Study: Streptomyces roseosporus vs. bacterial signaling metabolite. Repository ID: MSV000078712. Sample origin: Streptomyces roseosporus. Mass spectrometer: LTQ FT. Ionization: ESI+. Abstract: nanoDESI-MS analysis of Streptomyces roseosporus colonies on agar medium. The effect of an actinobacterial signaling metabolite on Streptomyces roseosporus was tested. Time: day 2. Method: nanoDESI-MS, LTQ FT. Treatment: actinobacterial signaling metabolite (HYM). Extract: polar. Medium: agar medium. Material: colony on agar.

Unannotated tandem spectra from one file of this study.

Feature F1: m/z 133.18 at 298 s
above 40% of base peak: m/z 85.91
10-40%: m/z 86.90, 89.84
below 10%: m/z 104.84, 114.91, 115.88

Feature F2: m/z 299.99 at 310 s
above 40% of base peak: m/z 167.88, 281.00
10-40%: m/z 169.92, 254.95, 276.03, 282.03
below 10%: m/z 168.86, 170.91, 256.01, 270.92, 283.03

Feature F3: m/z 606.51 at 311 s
above 40% of base peak: m/z 587.00, 588.01
10-40%: m/z 330.03, 348.00, 589.01
below 10%: m/z 331.02, 331.95, 355.01, 557.02, 560.13, 561.09, 572.03, 586.49, 590.03

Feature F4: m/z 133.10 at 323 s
above 40% of base peak: m/z 85.87
10-40%: m/z 86.88, 89.85
below 10%: m/z 114.86, 115.89, 124.92

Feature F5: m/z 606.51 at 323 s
above 40% of base peak: m/z 587.07, 588.06
10-40%: m/z 330.04, 347.97, 354.99, 589.06
below 10%: m/z 330.99, 331.99, 349.01, 557.05, 560.12, 561.08, 572.00, 590.00

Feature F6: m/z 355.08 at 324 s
above 40% of base peak: m/z 327.96, 345.78
10-40%: m/z 328.99
below 10%: m/z 346.78

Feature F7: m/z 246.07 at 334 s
above 40% of base peak: m/z 180.98, 216.94, 227.01, 227.99, 229.99
10-40%: m/z 99.90, 119.93, 155.93, 185.05, 186.00, 200.00, 219.05, 229.02, 231.01
below 10%: m/z 86.04, 117.90, 120.99, 128.90, 140.00, 147.03, 157.03, 157.96, 158.77, 172.99, 173.99, 182.07, 183.14, 186.97, 199.07, 201.11, 203.08, 204.04, 210.03, 215.05, 217.98, 232.11

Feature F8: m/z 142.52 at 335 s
above 40% of base peak: m/z 95.89, 96.87
10-40%: m/z 73.86, 100.87, 123.91, 134.46
below 10%: m/z 59.88, 74.89, 75.95, 97.90, 113.88, 124.85, 130.26

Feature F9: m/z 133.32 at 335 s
above 40% of base peak: m/z 85.89, 86.88, 89.83
10-40%: m/z 114.93, 115.92, 124.94
below 10%: m/z 72.96, 90.94, 104.97, 113.90

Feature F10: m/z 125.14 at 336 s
above 40% of base peak: m/z 96.86, 103.90, 111.02
10-40%: m/z 55.04, 56.93, 83.02, 85.07, 94.84, 97.66, 109.90
below 10%: m/z 66.69, 93.86, 101.86, 111.74, 116.18

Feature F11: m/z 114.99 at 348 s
above 40% of base peak: m/z 69.87, 85.87, 96.87
10-40%: m/z 86.86, 95.91
below 10%: m/z 78.99, 97.93

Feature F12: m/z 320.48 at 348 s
above 40% of base peak: m/z 189.91, 191.96, 301.09, 303.03
10-40%: m/z 139.94, 187.91, 191.05, 204.04, 261.08, 302.12, 304.03
below 10%: m/z 158.90, 169.89, 188.97, 201.05, 245.96, 260.12, 262.06, 275.09, 276.03, 278.00, 311.80

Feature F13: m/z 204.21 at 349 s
above 40% of base peak: m/z 115.89, 158.97, 185.97
10-40%: m/z 99.06, 134.86, 156.15, 167.98, 187.02
below 10%: m/z 60.89, 100.19, 117.03, 128.10, 129.13, 143.99, 162.16, 187.83

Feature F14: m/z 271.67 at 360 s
above 40% of base peak: m/z 224.91, 253.08, 254.03
10-40%: m/z 211.02, 212.04
below 10%: m/z 141.89, 168.02, 200.96, 202.95, 213.03, 227.14, 228.07, 229.06, 237.09, 242.95, 244.04, 255.13, 262.25

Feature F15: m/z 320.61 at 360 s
above 40% of base peak: m/z 189.88, 191.88, 303.03
10-40%: m/z 139.93, 188.08, 204.02, 261.06, 301.18, 302.12, 304.02, 311.98
below 10%: m/z 158.90, 190.98, 200.97, 230.90, 245.85, 259.13, 260.07, 262.09, 275.08, 278.10, 310.50

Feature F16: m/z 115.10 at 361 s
above 40% of base peak: m/z 69.82, 85.81
10-40%: m/z 86.89, 96.89
below 10%: m/z 78.86, 95.89, 97.93

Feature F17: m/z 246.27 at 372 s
above 40% of base peak: m/z 117.90, 119.88, 181.03, 217.03, 226.99, 228.01, 229.00, 230.03
10-40%: m/z 99.86, 128.88, 155.89, 157.99, 184.99, 185.92, 199.06, 200.05, 201.06, 218.04, 219.04, 231.01
below 10%: m/z 85.92, 132.93, 154.92, 156.91, 158.91, 173.01, 174.00, 175.08, 182.13, 186.98, 202.02, 203.11, 204.01, 215.01, 231.99, 236.90

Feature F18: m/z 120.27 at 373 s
above 40% of base peak: m/z 58.83, 59.83, 73.82, 101.87
10-40%: m/z 57.81, 72.88, 108.05
below 10%: m/z 71.96, 92.37, 102.93

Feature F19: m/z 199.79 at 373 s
above 40% of base peak: m/z 169.95, 180.95, 190.97
10-40%: m/z 154.97, 181.97, 183.05
below 10%: m/z 104.90, 108.90, 125.04, 153.08, 155.97, 163.90, 171.00

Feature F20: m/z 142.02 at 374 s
above 40% of base peak: m/z 69.82, 123.96
10-40%: m/z 72.27, 112.96

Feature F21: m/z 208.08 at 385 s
above 40% of base peak: m/z 180.99, 189.89, 192.00
10-40%: m/z 83.87, 122.83, 124.86, 135.91, 140.03, 163.01, 163.93, 165.91, 189.03, 190.91
below 10%: m/z 109.88, 120.74, 134.84, 136.94, 139.06, 146.89, 161.08, 162.07, 164.91, 177.92, 178.98, 179.92, 186.84, 195.13, 199.22

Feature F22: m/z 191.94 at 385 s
above 40% of base peak: m/z 172.98, 173.89, 182.93
10-40%: m/z 122.79, 161.95, 174.87
below 10%: m/z 61.84, 117.95, 146.90, 162.50, 170.58, 179.20, 181.96

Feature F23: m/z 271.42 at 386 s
above 40% of base peak: m/z 211.03, 224.95, 252.12, 253.10
10-40%: m/z 254.09
below 10%: m/z 201.08, 202.98, 210.07, 212.10, 228.03, 255.01

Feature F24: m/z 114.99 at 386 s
above 40% of base peak: m/z 69.83, 85.86
10-40%: m/z 86.86, 95.93, 96.88
below 10%: m/z 78.81

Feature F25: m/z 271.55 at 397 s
above 40% of base peak: m/z 211.11, 224.84, 253.13
10-40%: m/z 252.14, 254.06
below 10%: m/z 210.11, 212.05, 228.03, 255.12

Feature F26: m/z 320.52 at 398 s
above 40% of base peak: m/z 189.86, 191.95, 301.15, 303.05
10-40%: m/z 139.92, 191.00, 204.07, 260.98, 302.08, 304.11
below 10%: m/z 158.90, 187.90, 189.01, 200.98, 205.18, 245.91, 260.05, 261.98, 274.15, 275.08, 312.01

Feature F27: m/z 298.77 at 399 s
above 40% of base peak: m/z 167.87, 254.01, 280.94
10-40%: m/z 169.92, 266.06, 280.09, 281.94
below 10%: m/z 118.03, 140.01, 166.06, 200.02, 211.08, 239.06, 249.99, 253.15, 255.02, 263.20, 270.87, 288.49, 289.00

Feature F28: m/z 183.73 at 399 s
above 40% of base peak: m/z 138.05, 164.92, 165.94, 174.52
10-40%: m/z 103.92, 111.91, 124.92, 136.93, 139.90, 146.90, 153.23, 155.02, 155.95, 160.37, 171.34, 173.98
below 10%: m/z 69.72, 82.87, 83.92, 85.83, 88.93, 96.89, 104.91, 114.77, 122.98, 127.08, 138.97, 141.18, 148.02, 151.90, 162.26, 163.06, 167.11, 172.18, 175.05

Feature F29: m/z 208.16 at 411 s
above 40% of base peak: m/z 181.00, 189.86, 191.98
10-40%: m/z 83.94, 124.94, 136.06, 139.99, 163.97, 165.95, 178.99, 188.98, 190.96
below 10%: m/z 69.83, 122.78, 137.03, 138.92, 148.04, 149.02, 153.03, 161.97, 162.98, 165.07, 197.97, 199.95

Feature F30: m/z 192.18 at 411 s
above 40% of base peak: m/z 173.89, 182.99
10-40%: m/z 122.89, 161.96, 172.95, 174.91
below 10%: m/z 61.83, 117.95, 146.91, 160.92, 179.44, 183.55

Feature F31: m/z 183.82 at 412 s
above 40% of base peak: m/z 164.93, 165.95, 174.30
10-40%: m/z 111.87, 124.92, 136.96, 137.90, 139.91, 152.93, 155.02, 155.90, 171.23
below 10%: m/z 82.83, 88.91, 96.94, 98.79, 103.98, 123.00, 138.90, 141.89, 143.04, 147.04, 153.53, 160.43, 162.71, 166.96, 171.88, 175.08

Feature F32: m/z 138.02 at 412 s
above 40% of base peak: m/z 94.95
10-40%: m/z 108.87, 109.96, 120.04
below 10%: m/z 99.88, 121.05

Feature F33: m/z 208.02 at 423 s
above 40% of base peak: m/z 139.98, 181.06, 189.86, 191.96
10-40%: m/z 122.90, 136.10, 164.03, 166.03, 187.04, 188.91, 191.00
below 10%: m/z 78.76, 109.92, 125.03, 131.23, 136.91, 137.96, 147.98, 148.87, 151.10, 152.88, 162.10, 162.99, 165.15, 178.08, 179.05, 195.27, 195.87

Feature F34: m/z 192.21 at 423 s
above 40% of base peak: m/z 173.95, 182.96
10-40%: m/z 122.81, 162.00, 173.03, 174.84
below 10%: m/z 61.87, 117.94, 146.03, 146.87, 151.97, 160.81, 162.77

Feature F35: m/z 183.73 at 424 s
above 40% of base peak: m/z 164.96, 165.86, 174.32
10-40%: m/z 96.91, 111.91, 123.00, 124.84, 137.00, 137.96, 139.98, 152.94, 155.00, 155.90, 160.45, 162.57, 171.50, 174.95
below 10%: m/z 88.76, 97.96, 103.83, 104.96, 114.69, 124.04, 135.97, 139.01, 141.85, 152.01, 153.68, 161.33, 166.99, 170.94, 172.75

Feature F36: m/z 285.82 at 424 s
above 40% of base peak: m/z 167.82, 267.00, 268.07
10-40%: m/z 155.90, 256.98, 269.07
below 10%: m/z 140.00, 151.90, 153.98, 165.99, 188.06, 194.47, 208.06, 221.04, 226.11, 227.06, 239.16, 241.10, 251.08, 254.99, 258.19, 271.10, 276.89

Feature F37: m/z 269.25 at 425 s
above 40% of base peak: m/z 208.13, 240.10, 251.12
10-40%: m/z 112.05, 183.16, 209.22, 224.05, 226.18, 227.00, 241.21, 243.18, 250.15
below 10%: m/z 116.07, 123.02, 137.94, 139.98, 153.95, 170.11, 171.08, 179.00, 190.86, 191.41, 225.08, 231.74, 234.26, 236.11, 238.20, 252.00

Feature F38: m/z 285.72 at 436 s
above 40% of base peak: m/z 167.90, 267.04, 268.06
10-40%: m/z 155.87, 241.03, 257.13, 269.15
below 10%: m/z 151.98, 154.03, 165.86, 187.90, 194.33, 208.09, 226.05, 227.04, 239.08, 240.08, 242.14, 251.03, 255.16, 258.20, 271.04

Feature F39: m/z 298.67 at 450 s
above 40% of base peak: m/z 253.96, 280.96
10-40%: m/z 167.87, 170.00, 255.00, 265.97
below 10%: m/z 165.87, 207.96, 210.97, 239.02, 250.03, 252.96, 263.04, 270.95, 280.09, 281.94, 288.54

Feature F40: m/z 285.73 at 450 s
above 40% of base peak: m/z 167.85, 267.04, 268.04
10-40%: m/z 155.90, 226.04, 241.01, 257.11, 269.09
below 10%: m/z 135.97, 151.99, 153.91, 157.09, 168.89, 187.94, 189.07, 200.13, 208.16, 221.03, 224.99, 227.07, 239.08, 239.96, 250.98, 254.97, 258.09, 271.01, 275.92
